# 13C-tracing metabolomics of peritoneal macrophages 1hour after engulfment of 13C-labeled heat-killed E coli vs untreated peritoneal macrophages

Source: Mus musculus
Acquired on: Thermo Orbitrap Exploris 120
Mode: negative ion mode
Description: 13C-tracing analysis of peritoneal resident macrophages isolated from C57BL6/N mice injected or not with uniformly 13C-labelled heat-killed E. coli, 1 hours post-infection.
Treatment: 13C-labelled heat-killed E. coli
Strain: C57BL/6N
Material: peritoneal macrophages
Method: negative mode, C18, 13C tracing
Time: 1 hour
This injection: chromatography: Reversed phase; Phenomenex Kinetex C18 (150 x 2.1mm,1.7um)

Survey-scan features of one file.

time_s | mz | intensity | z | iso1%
132 | 134.895 | 4.4e6 | - | -
132 | 593.373 | 1.2e6 | - | -
132 | 617.482 | 1.0e6 | - | -
132 | 365.218 | 3.9e7 | 1 | 13
132 | 305.197 | 2.8e7 | - | -
132 | 841.502 | 1.0e7 | 1 | 55
132 | 501.435 | 9.3e6 | 1 | 30
132 | 477.344 | 2.8e6 | 1 | 25
132 | 519.391 | 2.7e6 | 1 | 35
132 | 306.197 | 2.0e6 | 1 | 23
132 | 389.292 | 1.5e6 | 1 | 13
132 | 618.477 | 1.2e6 | 1 | 50
132 | 500.278 | 1.1e6 | 1 | 37
132 | 136.892 | 1.3e6 | - | -
133 | 533.406 | 1.4e7 | 1 | 34
133 | 307.194 | 2.0e6 | - | -
133 | 791.487 | 1.8e6 | 1 | 52
133 | 243.197 | 1.5e6 | 1 | 15
133 | 405.304 | 1.0e6 | - | -
133 | 306.201 | 3.4e6 | - | -
133 | 417.341 | 1.2e6 | - | -
133 | 473.385 | 1.7e6 | 1 | 36
134 | 271.228 | 7.7e6 | 1 | 18
134 | 383.280 | 1.0e6 | 1 | 19
134 | 389.309 | 2.3e8 | 1 | 24
134 | 817.503 | 3.2e7 | 1 | 51
134 | 327.254 | 8.9e6 | 1 | 20
134 | 361.278 | 2.9e6 | - | -
134 | 823.523 | 2.1e6 | 1 | 56
134 | 117.929 | 2.0e6 | - | -
134 | 90.834 | 1.3e6 | - | -
134 | 867.518 | 1.3e7 | 1 | 55
134 | 767.487 | 1.9e6 | 1 | 38
135 | 701.594 | 1.6e6 | - | -
135 | 269.212 | 3.4e6 | 1 | 18
135 | 134.895 | 3.4e6 | - | -
135 | 470.261 | 2.7e6 | 1 | 22
135 | 407.266 | 1.7e6 | - | -
135 | 116.929 | 2.3e7 | - | -
135 | 467.287 | 7.7e6 | 1 | 23
135 | 588.467 | 3.1e6 | 1 | 45
135 | 786.529 | 2.1e6 | - | -
135 | 392.309 | 1.8e6 | 1 | 16
135 | 793.503 | 2.1e7 | 1 | 49
135 | 760.513 | 1.5e6 | - | -
135 | 799.522 | 1.3e6 | 1 | 55
136 | 116.929 | 2.3e7 | - | -
136 | 843.518 | 1.2e7 | 1 | 51
137 | 743.487 | 4.8e6 | 1 | 39
137 | 389.326 | 1.3e6 | - | -
137 | 869.534 | 2.7e7 | 1 | 56
137 | 341.270 | 1.9e6 | 1 | 20
137 | 875.554 | 1.6e6 | 1 | 50
137 | 96.615 | 1.1e6 | - | -
137 | 789.548 | 2.4e6 | - | -
137 | 116.929 | 3.4e7 | - | -
138 | 297.244 | 8.7e6 | 1 | 18
138 | 185.155 | 5.4e6 | 1 | 13
138 | 834.529 | 4.6e6 | - | -
138 | 742.540 | 3.1e6 | 1 | 38
138 | 716.524 | 1.8e6 | - | -
138 | 515.450 | 1.7e6 | 1 | 41
138 | 185.155 | 4.8e6 | 1 | 15
138 | 769.503 | 1.8e7 | 1 | 42
138 | 775.523 | 1.1e6 | 1 | 40
138 | 199.170 | 3.1e6 | 1 | 19
139 | 793.503 | 7.5e6 | 1 | 46
139 | 117.929 | 4.1e6 | - | -
139 | 91.058 | 1.7e6 | - | -
139 | 199.170 | 5.3e6 | 1 | 11
139 | 881.519 | 2.0e6 | 1 | 58
139 | 366.223 | 1.9e6 | - | -
139 | 529.466 | 1.5e6 | 1 | 36
139 | 819.518 | 2.2e8 | 1 | 51
139 | 116.929 | 4.0e7 | - | -
139 | 845.534 | 1.3e7 | 1 | 47
139 | 825.538 | 1.3e7 | 1 | 44
139 | 91.058 | 1.1e7 | - | -
139 | 91.170 | 5.8e6 | - | -
139 | 112.986 | 3.3e6 | - | -
139 | 91.281 | 1.2e6 | - | -
140 | 788.545 | 4.8e6 | - | -
140 | 743.523 | 3.1e6 | 1 | 49
140 | 835.533 | 2.4e6 | - | -
140 | 907.534 | 1.6e6 | 1 | 70
140 | 761.535 | 1.6e6 | - | -
140 | 871.549 | 6.3e6 | 1 | 58
141 | 343.171 | 1.5e6 | - | -
141 | 700.529 | 1.4e6 | - | -
141 | 134.895 | 2.7e6 | - | -
141 | 311.259 | 1.0e6 | 1 | 20
142 | 88.391 | 1.0e6 | - | -
142 | 88.503 | 1.2e6 | - | -
142 | 205.160 | 3.8e6 | 1 | 17
142 | 795.518 | 1.2e8 | 1 | 48
142 | 116.929 | 4.5e7 | - | -
142 | 857.518 | 3.0e7 | 1 | 48
142 | 871.549 | 1.1e7 | 1 | 59
142 | 801.538 | 6.9e6 | 1 | 37
142 | 88.391 | 6.0e6 | - | -
142 | 88.503 | 2.7e6 | - | -
142 | 95.280 | 1.2e6 | - | -
143 | 883.534 | 4.4e7 | 1 | 48
143 | 98.171 | 1.9e6 | - | -
143 | 341.174 | 3.8e6 | - | -
143 | 91.282 | 2.0e6 | - | -
143 | 719.487 | 1.5e6 | - | -
144 | 821.534 | 4.2e7 | 1 | 52
144 | 213.186 | 3.5e6 | 1 | 16
144 | 827.554 | 2.1e6 | 1 | 49
144 | 158.939 | 1.7e6 | - | -
144 | 543.482 | 1.1e6 | 1 | 41
144 | 116.929 | 4.2e7 | - | -
144 | 199.170 | 1.5e7 | 1 | 13
144 | 529.466 | 6.1e6 | 1 | 33
144 | 299.259 | 2.0e6 | 1 | 21
144 | 505.375 | 1.1e6 | 1 | 36
144 | 745.503 | 1.8e7 | 1 | 42
144 | 909.550 | 1.6e6 | 1 | 53
144 | 751.523 | 1.1e6 | 1 | 40
145 | 847.549 | 2.9e6 | 1 | 60
145 | 297.244 | 1.9e6 | 1 | 16
146 | 85.724 | 1.2e6 | - | -
146 | 114.934 | 2.4e6 | - | -
146 | 85.836 | 1.4e6 | - | -
146 | 116.929 | 4.3e7 | - | -
146 | 827.554 | 2.2e6 | 1 | 39
146 | 91.394 | 1.1e6 | - | -
147 | 771.518 | 1.4e8 | 1 | 47
147 | 821.534 | 5.4e7 | 1 | 47
147 | 777.538 | 8.0e6 | 1 | 37
147 | 85.725 | 7.3e6 | - | -
147 | 85.836 | 3.3e6 | - | -
147 | 91.282 | 2.6e6 | - | -
147 | 134.895 | 1.9e6 | - | -
147 | 118.918 | 1.2e6 | - | -
147 | 114.934 | 2.3e6 | - | -
147 | 369.301 | 2.0e6 | 1 | 32
147 | 271.228 | 2.0e6 | 1 | 14
147 | 873.565 | 3.3e6 | 1 | 57
147 | 833.519 | 2.9e6 | - | -
148 | 859.534 | 8.7e6 | 1 | 49
148 | 134.895 | 1.7e6 | - | -
149 | 803.554 | 1.1e6 | 1 | 34
149 | 389.325 | 1.0e6 | - | -
149 | 797.534 | 2.3e7 | 1 | 51
150 | 443.242 | 2.3e6 | - | -
151 | 239.060 | 1.0e6 | - | -
151 | 712.493 | 1.4e6 | 1 | 46
151 | 389.296 | 1.1e6 | - | -
152 | 213.186 | 3.2e6 | 1 | 13
152 | 543.482 | 1.3e6 | 1 | 35
152 | 750.545 | 1.1e6 | - | -
152 | 738.508 | 1.0e6 | 1 | 49
152 | 339.290 | 2.4e6 | 1 | 24
152 | 389.293 | 1.1e6 | - | -
152 | 91.506 | 1.1e6 | - | -
153 | 823.549 | 4.9e7 | 1 | 52
153 | 116.929 | 4.4e7 | - | -
153 | 869.555 | 7.0e6 | 1 | 52
153 | 91.506 | 2.4e6 | - | -
153 | 829.570 | 2.0e6 | 1 | 43
153 | 843.539 | 1.8e6 | 1 | 58
153 | 118.918 | 1.3e6 | - | -
153 | 91.618 | 1.1e6 | - | -
153 | 909.550 | 3.8e6 | 1 | 46
153 | 810.529 | 1.6e6 | - | -
153 | 776.577 | 1.1e6 | 1 | 35
154 | 116.929 | 4.1e7 | - | -
154 | 769.503 | 3.3e6 | 1 | 50
155 | 911.565 | 2.5e6 | 1 | 59
155 | 795.518 | 1.7e6 | 1 | 39
155 | 786.508 | 1.7e6 | 1 | 50
155 | 327.233 | 1.1e7 | 1 | 23
155 | 657.529 | 1.5e6 | 1 | 46
155 | 849.565 | 1.4e6 | 1 | 45
156 | 329.288 | 1.1e6 | - | -
156 | 116.929 | 3.9e7 | - | -
157 | 241.217 | 3.2e6 | 1 | 19
157 | 159.066 | 1.0e6 | - | -
158 | 326.188 | 3.0e6 | - | -
158 | 112.986 | 3.8e6 | - | -
158 | 86.060 | 1.3e6 | - | -
159 | 116.929 | 5.4e7 | - | -
159 | 117.929 | 6.2e6 | - | -
159 | 747.518 | 2.0e7 | 1 | 45
159 | 753.539 | 1.1e6 | 1 | 59
159 | 885.549 | 2.1e8 | 1 | 52
159 | 98.395 | 1.0e7 | - | -
159 | 98.507 | 5.3e6 | - | -
159 | 719.487 | 3.0e6 | 1 | 42
159 | 759.519 | 2.3e6 | - | -
159 | 118.927 | 1.7e6 | - | -
159 | 98.618 | 1.1e6 | - | -
159 | 773.533 | 2.3e8 | 1 | 47
159 | 325.184 | 1.7e7 | - | -
159 | 779.554 | 1.1e7 | 1 | 39
159 | 339.200 | 9.3e6 | 1 | 25
159 | 297.153 | 6.3e6 | 1 | 18
159 | 202.079 | 4.7e6 | - | -
159 | 265.148 | 4.5e6 | 1 | 13
159 | 114.934 | 2.5e6 | - | -
159 | 118.918 | 1.7e6 | - | -
159 | 673.482 | 1.3e6 | 1 | 44
160 | 116.929 | 4.5e7 | - | -
160 | 311.169 | 1.8e7 | 1 | 19
160 | 236.096 | 4.4e6 | - | -
160 | 145.963 | 3.5e6 | - | -
160 | 248.080 | 1.6e6 | - | -
160 | 741.508 | 1.1e6 | 1 | 34
160 | 85.949 | 1.2e7 | - | -
160 | 227.202 | 9.3e6 | - | -
160 | 762.508 | 3.9e6 | 1 | 56
161 | 227.202 | 1.6e7 | 1 | 16
161 | 557.497 | 3.8e6 | 1 | 38
161 | 303.233 | 1.4e7 | 1 | 21
161 | 633.528 | 1.7e6 | 1 | 47
161 | 911.565 | 3.0e6 | 1 | 48
162 | 788.523 | 1.1e6 | 1 | 40
163 | 116.929 | 4.1e7 | - | -
163 | 799.550 | 9.9e6 | 1 | 46
163 | 329.249 | 4.5e6 | 1 | 27
163 | 745.503 | 3.8e6 | 1 | 49
163 | 173.046 | 1.2e6 | - | -
163 | 771.518 | 4.0e6 | 1 | 49
163 | 861.550 | 8.6e6 | 1 | 51
164 | 835.534 | 4.8e6 | 1 | 46
164 | 712.492 | 1.9e6 | 1 | 45
165 | 116.929 | 3.9e7 | - | -
165 | 253.217 | 4.0e6 | - | -
165 | 750.545 | 1.0e6 | - | -
165 | 134.895 | 2.5e6 | - | -
166 | 389.292 | 1.6e6 | 1 | 16
167 | 740.524 | 2.1e6 | 1 | 49
167 | 609.529 | 2.5e6 | 1 | 35
167 | 825.565 | 1.4e6 | - | -
167 | 279.233 | 1.3e7 | 1 | 21
168 | 116.929 | 3.8e7 | - | -
168 | 241.217 | 4.0e6 | 1 | 17
168 | 571.513 | 1.0e6 | 1 | 41
168 | 738.508 | 2.3e6 | 1 | 53
169 | 134.895 | 1.8e6 | - | -
169 | 126.965 | 1.1e6 | - | -
169 | 118.927 | 1.2e6 | - | -
170 | 159.066 | 1.1e6 | - | -
171 | 897.586 | 1.1e6 | 1 | 52
171 | 116.929 | 3.8e7 | - | -
172 | 241.217 | 7.9e6 | 1 | 18
172 | 571.513 | 2.0e6 | 1 | 45
172 | 305.249 | 3.2e6 | 1 | 25
172 | 389.294 | 1.0e6 | - | -
173 | 722.513 | 3.4e6 | 1 | 44
173 | 764.524 | 1.2e6 | 1 | 45
175 | 887.566 | 3.4e6 | 1 | 50
175 | 158.939 | 2.2e6 | - | -
178 | 331.264 | 5.9e6 | 1 | 21
178 | 284.290 | 1.5e6 | - | -
178 | 118.918 | 2.9e6 | - | -
179 | 114.934 | 2.0e6 | - | -
179 | 116.929 | 3.7e7 | - | -
180 | 158.939 | 2.2e6 | - | -
180 | 790.538 | 1.4e6 | 1 | 62
181 | 112.986 | 4.1e6 | - | -
181 | 116.929 | 3.7e7 | - | -
181 | 797.534 | 1.9e6 | 1 | 47
182 | 913.581 | 2.2e6 | 1 | 52
182 | 158.939 | 2.5e6 | - | -
184 | 118.918 | 4.9e6 | - | -
184 | 365.265 | 2.1e7 | 1 | 18
184 | 510.365 | 4.1e6 | - | -
184 | 536.381 | 3.8e6 | 1 | 31
184 | 114.934 | 2.3e6 | - | -
184 | 512.362 | 1.7e6 | - | -
184 | 417.341 | 1.7e6 | 1 | 25
185 | 255.233 | 1.9e8 | 1 | 17
185 | 116.929 | 4.0e7 | - | -
185 | 585.528 | 2.2e7 | 1 | 40
185 | 511.473 | 5.7e6 | 1 | 33
185 | 351.221 | 4.6e6 | 1 | 16
185 | 271.287 | 1.8e6 | - | -
185 | 729.626 | 1.7e6 | 1 | 60
185 | 173.046 | 1.2e6 | - | -
185 | 65.059 | 1.1e6 | - | -
185 | 511.359 | 4.9e6 | - | -
185 | 368.266 | 1.3e6 | - | -
187 | 281.249 | 2.6e7 | 1 | 18
187 | 611.544 | 3.7e6 | 1 | 44
188 | 116.929 | 3.9e7 | - | -
188 | 118.918 | 5.9e6 | - | -
188 | 158.939 | 3.0e6 | - | -
189 | 775.550 | 1.7e6 | 1 | 57
190 | 112.986 | 4.4e6 | - | -
190 | 145.963 | 3.3e6 | - | -
190 | 158.939 | 3.1e6 | - | -
191 | 118.918 | 6.2e6 | - | -
191 | 116.929 | 4.0e7 | - | -
191 | 747.518 | 9.7e6 | 1 | 47
191 | 773.534 | 2.2e6 | - | -
191 | 307.264 | 1.5e6 | 1 | 20
192 | 118.927 | 1.4e6 | - | -
192 | 118.918 | 6.6e6 | - | -
193 | 740.524 | 6.1e6 | 1 | 47
193 | 721.503 | 2.4e6 | - | -
193 | 749.525 | 1.2e6 | - | -
193 | 774.538 | 1.0e6 | - | -
194 | 116.929 | 3.9e7 | - | -
194 | 118.918 | 7.1e6 | - | -
194 | 269.249 | 1.8e6 | 1 | 15
196 | 158.939 | 3.5e6 | - | -
196 | 114.934 | 2.1e6 | - | -
196 | 118.918 | 7.6e6 | - | -
198 | 116.929 | 4.1e7 | - | -
199 | 118.927 | 1.2e6 | - | -
200 | 114.934 | 2.0e6 | - | -
200 | 134.895 | 4.2e6 | - | -
200 | 269.249 | 3.1e6 | 1 | 16
201 | 116.929 | 4.1e7 | 1 | 0
201 | 118.918 | 8.2e6 | - | -
201 | 158.939 | 3.7e6 | - | -
203 | 118.927 | 1.3e6 | - | -
203 | 116.929 | 4.2e7 | - | -
204 | 158.939 | 3.8e6 | - | -
205 | 118.918 | 9.6e6 | - | -
205 | 134.895 | 3.5e6 | - | -
205 | 118.927 | 1.3e6 | - | -
207 | 118.918 | 9.2e6 | - | -
207 | 145.963 | 3.0e6 | - | -
208 | 118.918 | 1.0e7 | - | -
208 | 158.939 | 4.3e6 | - | -
208 | 112.986 | 4.2e6 | - | -
208 | 114.934 | 2.3e6 | - | -
210 | 116.929 | 4.5e7 | - | -
211 | 118.918 | 2.2e7 | - | -
211 | 112.986 | 3.9e6 | - | -
211 | 677.550 | 2.0e6 | - | -
211 | 509.362 | 1.3e7 | - | -
212 | 114.934 | 2.4e6 | - | -
212 | 116.929 | 4.8e7 | - | -
213 | 116.929 | 6.0e7 | 1 | 0
213 | 114.934 | 2.8e6 | - | -
214 | 116.929 | 7.6e7 | - | -
214 | 145.963 | 3.1e6 | - | -
215 | 216.854 | 3.7e6 | - | -
215 | 117.929 | 9.8e6 | 1 | 6
215 | 116.929 | 9.3e7 | - | -
215 | 158.939 | 9.8e6 | - | -
216 | 118.918 | 6.0e7 | 1 | 0
216 | 136.892 | 2.3e6 | - | -
216 | 116.929 | 1.0e8 | - | -
216 | 341.174 | 2.8e6 | - | -
216 | 159.939 | 1.2e6 | - | -
216 | 117.929 | 1.3e7 | - | -
216 | 134.895 | 6.1e6 | - | -
217 | 158.939 | 1.1e7 | 1 | 3
217 | 116.928 | 1.1e8 | 1 | 0
217 | 343.171 | 1.2e6 | - | -
218 | 117.929 | 1.3e7 | - | -
218 | 159.939 | 1.4e6 | - | -
219 | 116.929 | 1.2e8 | - | -
219 | 158.939 | 1.2e7 | - | -
219 | 114.934 | 6.1e6 | - | -
219 | 118.927 | 3.4e6 | - | -
219 | 221.121 | 1.4e6 | - | -
219 | 117.929 | 1.3e7 | 1 | 7
220 | 173.046 | 1.2e6 | 1 | 12
220 | 118.927 | 3.4e6 | 1 | 4
220 | 136.892 | 2.7e6 | - | -
220 | 117.929 | 1.3e7 | - | -
220 | 134.895 | 8.8e6 | - | -
221 | 116.931 | 1.3e6 | - | -
221 | 613.560 | 6.3e6 | 1 | 43
221 | 567.536 | 2.5e6 | 1 | 32
221 | 445.372 | 1.6e6 | 1 | 30
221 | 319.241 | 1.3e6 | 1 | 22
221 | 757.657 | 1.1e6 | 1 | 50
221 | 283.264 | 1.1e8 | 1 | 19
221 | 379.252 | 3.9e6 | 1 | 19
221 | 87.009 | 1.1e6 | - | -
222 | 173.046 | 1.5e6 | - | -
222 | 131.035 | 1.1e6 | - | -
222 | 88.004 | 3.3e6 | - | -
222 | 329.288 | 1.4e6 | 1 | 28
222 | 128.035 | 1.2e6 | - | -
222 | 159.066 | 2.0e6 | - | -
222 | 748.529 | 1.8e6 | 1 | 47
222 | 101.024 | 1.6e6 | - | -
223 | 788.545 | 6.3e6 | 1 | 51
223 | 760.513 | 3.8e6 | 1 | 48
223 | 742.540 | 3.2e6 | 1 | 46
223 | 786.529 | 3.1e6 | 1 | 40
223 | 722.513 | 2.6e6 | 1 | 39
223 | 836.545 | 2.4e6 | 1 | 52
223 | 103.040 | 2.4e6 | 1 | 4
223 | 716.524 | 2.0e6 | 1 | 43
223 | 834.529 | 1.6e6 | 1 | 50
223 | 810.529 | 1.6e6 | 1 | 44
223 | 700.529 | 1.6e6 | 1 | 46
223 | 129.056 | 1.1e6 | - | -
223 | 155.002 | 1.0e6 | - | -
223 | 305.197 | 2.2e6 | 1 | 13
